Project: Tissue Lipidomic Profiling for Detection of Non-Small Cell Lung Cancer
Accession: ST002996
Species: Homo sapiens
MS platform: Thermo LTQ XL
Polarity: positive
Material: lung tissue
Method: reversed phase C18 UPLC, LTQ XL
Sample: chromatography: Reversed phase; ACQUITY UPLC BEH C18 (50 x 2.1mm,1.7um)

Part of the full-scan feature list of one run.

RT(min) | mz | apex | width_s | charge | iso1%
5.64 | 678.456 | 1.0e4 | 10 | 1 | 48
5.64 | 1353.047 | 9.2e3 | 7 | 1 | 62
5.64 | 678.568 | 9.0e3 | 8 | - | -
5.64 | 679.483 | 7.4e3 | 8 | - | -
5.68 | 675.568 | 2.7e4 | 13 | - | -
5.68 | 675.584 | 1.5e4 | 12 | 1 | 35
5.71 | 121.122 | 9.4e4 | 29 | - | -
5.71 | 792.555 | 1.1e4 | 21 | - | -
5.71 | 750.568 | 9.9e3 | 11 | - | -
5.73 | 1379.063 | 8.8e3 | 6 | 1 | 80
5.73 | 797.534 | 7.6e3 | 11 | - | -
5.73 | 786.529 | 7.5e3 | 13 | - | -
5.74 | 812.525 | 2.8e4 | 10 | 1 | 42
5.74 | 798.566 | 2.4e4 | 11 | 1 | 56
5.74 | 731.532 | 2.3e4 | 9 | - | -
5.74 | 197.224 | 2.1e4 | 10 | - | -
5.74 | 1432.044 | 1.9e4 | 9 | 1 | 114
5.74 | 750.507 | 1.5e4 | 11 | 1 | 46
5.74 | 1406.022 | 1.0e4 | 9 | 1 | 66
5.74 | 199.077 | 1.0e4 | 6 | - | -
5.74 | 771.524 | 9.6e3 | 11 | 1 | 43
5.74 | 1475.035 | 7.8e3 | 17 | 1 | 99
5.74 | 701.649 | 7.6e3 | 10 | - | -
5.76 | 754.521 | 2.5e4 | 16 | - | -
5.76 | 723.543 | 2.1e4 | 12 | 1 | 34
5.76 | 701.526 | 2.1e4 | 12 | 1 | 37
5.76 | 1458.056 | 1.6e4 | 14 | - | -
5.76 | 701.505 | 1.6e4 | 11 | - | -
5.76 | 776.522 | 1.6e4 | 14 | 1 | 50
5.76 | 1455.092 | 1.5e4 | 9 | 1 | 73
5.76 | 728.559 | 1.5e4 | 13 | 1 | 53
5.76 | 1482.055 | 1.5e4 | 9 | 1 | 90
5.76 | 1498.087 | 1.4e4 | 8 | 1 | 76
5.76 | 1429.075 | 1.3e4 | 9 | 1 | 88
5.76 | 754.476 | 1.3e4 | 7 | 1 | 35
5.76 | 728.489 | 1.3e4 | 12 | - | -
5.76 | 701.612 | 1.2e4 | 13 | - | -
5.76 | 830.500 | 1.2e4 | 14 | 1 | 52
5.76 | 728.577 | 1.0e4 | 12 | 1 | 47
5.76 | 755.579 | 1.0e4 | 10 | - | -
